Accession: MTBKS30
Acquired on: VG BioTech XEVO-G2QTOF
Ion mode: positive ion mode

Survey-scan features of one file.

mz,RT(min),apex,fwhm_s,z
189.091,2.93,4.4e2,5,-
145.050,2.93,1.4e2,13,-
325.077,2.93,1.3e2,8,-
161.095,2.93,1.2e2,10,-
345.098,2.93,1.1e2,8,-
223.134,2.95,4.2e2,3,-
193.070,2.95,3.0e2,7,-
165.091,2.95,2.1e2,11,-
303.049,2.95,1.8e2,5,-
693.182,2.97,2.6e2,7,-
111.045,2.97,1.8e2,3,-
209.157,2.98,3.6e2,7,-
323.123,2.98,3.4e2,7,-
871.225,2.98,2.5e2,11,-
213.112,2.98,2.4e2,14,-
225.149,2.99,3.9e2,6,-
273.054,2.99,3.3e2,7,-
181.089,2.99,2.1e2,10,-
154.087,2.99,1.3e2,6,-
209.151,3.03,4.5e2,7,-
147.047,3.03,3.5e2,6,-
161.058,3.03,3.3e2,5,-
499.150,3.03,2.5e2,20,-
471.128,3.03,2.1e2,5,-
153.127,3.04,1.6e2,11,-
515.135,3.06,2.1e2,17,-
551.629,3.06,2.0e2,4,-
558.614,3.08,4.5e2,4,-
1116.206,3.08,4.2e2,9,-
135.043,3.08,3.1e2,16,-
1061.267,3.08,2.6e2,6,-
516.117,3.08,2.6e2,6,-
549.250,3.08,2.5e2,8,-
601.088,3.08,2.2e2,8,-
762.110,3.08,2.2e2,9,-
394.069,3.08,2.0e2,10,-
129.054,3.08,1.6e2,14,-
1090.755,3.08,1.5e2,4,-
747.170,3.09,3.1e2,11,-
173.135,3.09,1.6e2,9,-
179.031,3.11,3.2e2,14,-
1063.306,3.11,3.0e2,14,-
551.123,3.11,2.8e2,9,-
153.088,3.11,2.8e2,8,-
171.101,3.11,2.4e2,6,-
710.229,3.11,1.8e2,8,-
720.679,3.11,1.5e2,8,-
596.236,3.11,1.5e2,6,-
726.230,3.15,2.2e2,14,-
675.195,3.15,1.8e2,8,-
454.023,3.15,1.3e2,7,-
270.003,3.15,1.3e2,8,-
595.201,3.17,2.8e2,6,-
182.987,3.17,2.1e2,7,-
401.187,3.17,1.8e2,7,-
133.099,3.17,1.6e2,13,-
303.101,3.18,4.1e2,4,-
227.163,3.18,4.1e2,4,-
693.196,3.18,3.5e2,9,-
191.144,3.18,2.3e2,12,-
354.102,3.18,2.2e2,4,-
139.035,3.18,2.1e2,9,-
157.047,3.18,1.3e2,9,-
853.220,3.18,1.1e2,17,-
219.102,3.19,4.6e2,3,-
343.077,3.19,4.6e2,8,-
147.042,3.19,3.8e2,7,-
181.083,3.19,1.5e2,8,-
872.233,3.19,1.4e2,17,-
128.950,3.19,1.3e2,15,-
440.143,3.20,3.6e2,6,-
443.219,3.20,3.6e2,5,-
642.190,3.20,2.6e2,6,-
871.242,3.20,2.5e2,4,-
267.086,3.20,1.8e2,6,-
288.021,3.20,1.8e2,4,-
497.172,3.20,1.2e2,8,-
186.956,3.20,1.2e2,4,-
399.138,3.20,1.1e2,11,-
229.154,3.21,4.6e2,3,-
422.137,3.21,3.2e2,6,-
189.128,3.21,2.7e2,6,-
553.205,3.21,2.4e2,4,-
130.966,3.21,2.0e2,21,-
210.154,3.21,1.8e2,5,-
685.245,3.22,2.9e2,3,-
110.020,3.22,2.8e2,13,-
182.984,3.22,2.4e2,8,-
169.978,3.22,1.8e2,7,-
127.077,3.22,1.8e2,8,-
147.115,3.22,1.4e2,7,-
691.176,3.23,2.2e2,5,-
675.183,3.23,2.2e2,6,-
155.070,3.23,1.8e2,13,-
490.212,3.23,1.5e2,7,-
622.270,3.23,1.4e2,7,-
125.095,3.23,1.4e2,6,-
476.203,3.23,1.4e2,6,-
314.134,3.24,3.1e2,4,-
180.102,3.24,2.2e2,4,-
711.220,3.24,1.6e2,6,-
356.111,3.25,4.0e2,5,-
97.028,3.25,2.4e2,6,-
163.059,3.25,1.4e2,11,-
427.141,3.25,1.2e2,5,-
145.048,3.28,2.8e2,6,-
535.134,3.28,1.8e2,16,-
141.090,3.28,1.8e2,6,-
169.121,3.28,1.5e2,8,-
537.196,3.30,3.3e2,11,-
134.060,3.30,2.0e2,5,-
135.116,3.30,1.1e2,17,-
492.190,3.31,2.2e2,9,-
579.207,3.31,2.0e2,7,-
372.142,3.33,4.1e2,5,-
343.176,3.33,3.5e2,6,-
199.133,3.33,3.0e2,7,-
203.079,3.33,2.3e2,4,-
475.182,3.33,1.7e2,11,-
694.204,3.35,4.4e2,5,-
227.128,3.35,4.0e2,9,-
579.275,3.35,3.3e2,9,-
179.106,3.35,3.0e2,6,-
263.106,3.35,1.5e2,10,-
153.128,3.37,2.7e2,9,-
175.084,3.37,2.5e2,7,-
527.191,3.37,2.1e2,10,-
163.106,3.37,1.5e2,8,-
369.120,3.43,3.4e2,12,-
803.205,3.43,2.9e2,6,-
127.074,3.43,1.5e2,9,-
490.165,3.43,1.5e2,12,-
389.216,3.44,1.9e2,10,-
119.084,3.46,3.9e2,9,-
211.131,3.46,2.6e2,17,-
205.120,3.46,2.2e2,12,-
133.103,3.46,1.7e2,13,-
153.089,3.46,1.4e2,17,-
370.132,3.48,4.6e2,6,-
165.092,3.48,4.3e2,7,-
137.096,3.48,3.5e2,7,-
427.167,3.48,2.5e2,11,-
107.085,3.48,2.4e2,9,-
171.118,3.48,1.6e2,7,-
481.128,3.50,2.4e2,6,-
622.272,3.50,1.8e2,9,-
465.160,3.50,1.8e2,5,-
597.186,3.50,1.4e2,7,-
273.074,3.50,1.3e2,8,-
325.112,3.54,2.7e2,10,-
549.253,3.54,2.7e2,7,-
709.189,3.54,2.5e2,10,1
371.157,3.54,2.2e2,8,-
782.295,3.54,1.9e2,9,-
163.057,3.54,1.8e2,11,-
704.262,3.54,1.2e2,6,-
205.123,3.56,3.8e2,9,-
371.145,3.56,3.1e2,7,-
176.151,3.56,2.8e2,5,-
207.102,3.56,1.7e2,9,-
163.062,3.56,1.5e2,5,-
249.150,3.56,1.3e2,10,-
145.102,3.56,1.1e2,21,-
519.199,3.57,2.5e2,6,-
483.198,3.57,2.4e2,15,-
167.107,3.57,2.0e2,32,-
421.157,3.57,2.0e2,7,-
427.179,3.57,1.9e2,14,-
492.174,3.57,1.8e2,5,-
151.111,3.57,1.7e2,21,-
227.133,3.57,1.3e2,10,-
369.101,3.57,1.3e2,8,-
709.209,3.58,3.1e2,11,-
636.249,3.58,3.0e2,2,-
177.052,3.58,2.2e2,5,-
551.183,3.58,2.0e2,5,-
492.206,3.58,1.7e2,5,-
293.629,3.58,1.3e2,4,-
504.261,3.59,4.3e2,3,-
465.172,3.59,2.3e2,4,-
186.957,3.59,1.9e2,26,-
181.044,3.59,1.5e2,9,-
387.161,3.59,1.3e2,7,-
342.127,3.60,3.7e2,3,-
803.204,3.60,3.6e2,4,-
522.185,3.60,2.9e2,3,-
606.270,3.60,2.1e2,10,-
551.266,3.60,2.0e2,6,-
325.109,3.60,1.9e2,10,-
266.114,3.60,1.9e2,7,-
368.176,3.60,1.8e2,6,-
193.088,3.60,1.7e2,8,-
181.121,3.60,1.4e2,7,-
788.327,3.61,2.7e2,3,-
217.085,3.61,2.7e2,6,-
371.208,3.61,2.6e2,4,-
387.193,3.61,2.5e2,4,-
606.288,3.61,1.8e2,10,-
133.101,3.62,3.9e2,6,-
725.242,3.62,3.8e2,6,-
